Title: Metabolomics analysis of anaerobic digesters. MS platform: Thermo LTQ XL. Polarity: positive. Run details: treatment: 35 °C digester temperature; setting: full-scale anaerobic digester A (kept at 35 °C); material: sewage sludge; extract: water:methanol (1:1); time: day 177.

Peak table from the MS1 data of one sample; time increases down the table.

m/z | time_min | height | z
262.981 | 11.40 | 1.1e5 | -
452.635 | 11.40 | 4.3e4 | -
595.197 | 11.40 | 2.7e4 | -
539.254 | 11.40 | 1.5e4 | -
105.042 | 11.41 | 3.4e5 | -
118.086 | 11.41 | 1.2e4 | -
285.975 | 11.43 | 3.5e4 | -
260.928 | 11.43 | 3.2e4 | -
308.104 | 11.43 | 2.7e4 | -
288.117 | 11.43 | 1.9e4 | -
60.044 | 11.44 | 3.9e5 | -
104.107 | 11.44 | 3.7e5 | 1
309.099 | 11.44 | 2.4e5 | -
593.201 | 11.44 | 1.7e5 | -
366.976 | 11.44 | 1.2e5 | -
450.651 | 11.44 | 4.4e4 | -
611.355 | 11.44 | 2.0e4 | -
330.061 | 11.44 | 1.7e4 | -
464.626 | 11.44 | 1.5e4 | -
368.051 | 11.44 | 1.4e4 | -
186.975 | 11.44 | 1.3e4 | -
346.052 | 11.46 | 9.2e4 | -
268.097 | 11.46 | 3.2e4 | -
213.090 | 11.46 | 1.5e4 | -
286.970 | 11.47 | 2.5e4 | -
463.626 | 11.49 | 3.6e4 | -
428.055 | 11.49 | 3.6e4 | -
187.000 | 11.49 | 2.2e4 | -
82.945 | 11.49 | 2.2e4 | -
451.647 | 11.49 | 1.6e4 | -
93.808 | 11.49 | 9.2e3 | -
284.972 | 11.50 | 3.9e5 | -
104.991 | 11.50 | 1.1e5 | -
88.075 | 11.50 | 6.4e4 | -
326.065 | 11.50 | 6.0e4 | -
310.099 | 11.50 | 2.8e4 | -
615.184 | 11.50 | 2.8e4 | -
483.623 | 11.50 | 2.7e4 | -
460.621 | 11.50 | 2.1e4 | -
551.355 | 11.50 | 1.6e4 | -
348.049 | 11.50 | 1.4e4 | -
107.966 | 11.50 | 1.3e4 | -
268.976 | 11.50 | 1.0e4 | -
305.063 | 11.50 | 8.5e3 | -
594.204 | 11.52 | 4.1e4 | -
268.099 | 11.52 | 2.3e4 | -
471.612 | 11.52 | 1.9e4 | -
220.941 | 11.52 | 1.7e4 | -
222.152 | 11.52 | 1.3e4 | -
215.125 | 11.52 | 1.1e4 | -
120.964 | 11.53 | 2.6e4 | -
277.062 | 11.53 | 1.8e4 | -
435.250 | 11.53 | 1.5e4 | -
65.012 | 11.53 | 1.3e4 | -
610.178 | 11.55 | 2.6e4 | -
366.054 | 11.56 | 3.2e4 | -
104.977 | 11.56 | 2.1e4 | -
105.007 | 11.56 | 2.0e4 | -
106.996 | 11.56 | 1.6e4 | -
611.172 | 11.56 | 1.3e4 | -
151.096 | 11.56 | 9.6e3 | -
406.073 | 11.58 | 4.3e4 | -
82.026 | 11.58 | 4.1e4 | -
331.074 | 11.58 | 2.1e4 | -
98.919 | 11.58 | 2.0e4 | -
105.110 | 11.58 | 8.5e3 | -
326.067 | 11.59 | 6.2e4 | -
105.023 | 11.59 | 2.2e4 | -
128.954 | 11.59 | 2.2e4 | -
443.628 | 11.59 | 1.5e4 | -
204.967 | 11.61 | 3.8e4 | -
451.616 | 11.61 | 1.5e4 | -
342.931 | 11.61 | 1.3e4 | -
122.945 | 11.61 | 1.2e4 | -
73.707 | 11.62 | 9.2e3 | -
325.073 | 11.65 | 8.0e4 | -
289.113 | 11.65 | 2.1e4 | -
121.974 | 11.66 | 1.9e4 | -
304.071 | 11.68 | 1.0e4 | -
153.063 | 11.68 | 8.1e3 | -
453.633 | 11.69 | 1.9e4 | -
194.615 | 11.69 | 1.2e4 | -
76.503 | 11.69 | 1.1e4 | -
382.949 | 11.71 | 2.1e4 | -
341.024 | 11.71 | 1.7e4 | -
104.996 | 11.72 | 2.2e4 | -
180.987 | 11.74 | 3.0e4 | -
242.962 | 11.74 | 2.3e4 | -
459.138 | 11.74 | 1.3e4 | -
122.945 | 11.74 | 1.2e4 | -
165.013 | 11.75 | 3.8e5 | -
136.940 | 11.75 | 3.6e5 | -
144.927 | 11.75 | 2.1e4 | -
324.075 | 11.75 | 1.8e4 | -
262.925 | 11.75 | 8.9e3 | -
300.946 | 11.77 | 5.6e4 | -
308.103 | 11.77 | 3.4e4 | -
308.089 | 11.77 | 2.6e4 | -
551.355 | 11.77 | 1.5e4 | -
286.129 | 11.77 | 1.3e4 | -
360.958 | 11.78 | 3.3e4 | -
164.106 | 11.78 | 1.1e4 | -
270.094 | 11.78 | 9.3e3 | -
218.943 | 11.80 | 1.2e5 | -
82.026 | 11.80 | 3.0e4 | -
597.171 | 11.80 | 8.9e3 | -
325.073 | 11.83 | 7.7e4 | -
288.117 | 11.83 | 2.2e4 | -
286.119 | 11.84 | 3.8e4 | -
308.106 | 11.84 | 1.5e4 | -
508.989 | 11.84 | 1.2e4 | -
65.013 | 11.84 | 1.1e4 | -
153.063 | 11.84 | 1.1e4 | -
195.082 | 11.87 | 1.2e4 | -
615.184 | 11.87 | 1.1e4 | -
195.079 | 11.90 | 4.0e5 | 1
233.035 | 11.90 | 5.5e4 | -
78.955 | 11.90 | 1.8e4 | -
114.091 | 11.90 | 1.2e4 | -
105.007 | 11.90 | 1.2e4 | -
299.044 | 11.90 | 7.8e3 | -
217.061 | 11.91 | 1.4e5 | 1
105.995 | 11.91 | 4.7e4 | -
435.251 | 11.91 | 2.2e4 | -
62.981 | 11.91 | 1.9e4 | -
80.993 | 11.91 | 1.9e4 | -
104.976 | 11.91 | 1.3e4 | -
442.961 | 11.91 | 1.1e4 | -
502.374 | 11.91 | 8.5e3 | -
122.964 | 11.93 | 6.9e4 | -
286.102 | 11.93 | 1.6e4 | -
220.941 | 11.93 | 1.5e4 | -
302.944 | 11.93 | 1.2e4 | -
287.117 | 11.94 | 2.6e5 | 1
239.043 | 11.94 | 4.0e4 | -
268.103 | 11.94 | 2.8e4 | -
551.354 | 11.94 | 2.2e4 | -
78.955 | 11.94 | 2.0e4 | -
178.924 | 11.94 | 1.8e4 | -
316.920 | 11.94 | 1.2e4 | -
308.079 | 11.94 | 9.6e3 | -
510.057 | 11.94 | 8.1e3 | -
96.921 | 11.96 | 5.3e4 | -
255.017 | 11.96 | 1.9e4 | -
146.093 | 11.96 | 8.5e3 | -
382.028 | 11.99 | 2.7e4 | -
234.917 | 11.99 | 1.0e4 | -
246.206 | 12.00 | 9.7e3 | -
212.106 | 12.02 | 4.0e4 | -
64.016 | 12.02 | 3.8e4 | -
324.063 | 12.02 | 1.9e4 | -
308.105 | 12.02 | 1.7e4 | -
104.996 | 12.02 | 1.4e4 | -
324.060 | 12.02 | 1.2e4 | -
186.992 | 12.03 | 9.9e3 | -
370.295 | 12.03 | 9.5e3 | -
286.254 | 12.03 | 8.7e3 | -
435.250 | 12.05 | 1.3e4 | -
348.049 | 12.05 | 1.1e4 | -
217.104 | 12.05 | 1.0e4 | -
64.023 | 12.05 | 1.0e4 | -
114.893 | 12.06 | 1.2e4 | -
655.383 | 12.06 | 7.4e3 | -
286.106 | 12.08 | 3.5e4 | -
324.076 | 12.08 | 1.7e4 | -
420.280 | 12.08 | 1.5e4 | -
260.044 | 12.08 | 1.3e4 | -
375.251 | 12.08 | 1.2e4 | -
294.929 | 12.08 | 1.1e4 | -
458.347 | 12.08 | 1.1e4 | -
286.121 | 12.09 | 3.8e4 | -
118.086 | 12.11 | 2.6e4 | -
286.098 | 12.11 | 1.6e4 | -
341.024 | 12.11 | 1.4e4 | -
59.061 | 12.11 | 1.2e4 | -
331.081 | 12.12 | 1.7e4 | -
214.084 | 12.12 | 1.4e4 | -
286.127 | 12.12 | 8.8e3 | -
326.067 | 12.13 | 7.2e4 | -
450.648 | 12.13 | 5.1e4 | -
594.204 | 12.13 | 3.5e4 | -
104.995 | 12.13 | 2.5e4 | -
260.928 | 12.13 | 1.3e4 | -
268.098 | 12.15 | 2.4e4 | -
386.073 | 12.15 | 1.9e4 | -
120.968 | 12.15 | 1.8e4 | -
82.945 | 12.15 | 1.5e4 | -
82.026 | 12.16 | 2.7e4 | -
459.634 | 12.16 | 1.8e4 | -
142.938 | 12.16 | 1.1e4 | -
165.109 | 12.19 | 4.6e4 | -
178.125 | 12.19 | 3.9e4 | -
451.150 | 12.19 | 3.8e4 | -
428.055 | 12.19 | 2.1e4 | -
471.354 | 12.19 | 1.4e4 | -
345.170 | 12.21 | 2.9e4 | -
164.106 | 12.21 | 1.6e4 | -
146.093 | 12.21 | 1.6e4 | -
332.074 | 12.21 | 1.1e4 | -
260.044 | 12.21 | 9.7e3 | -
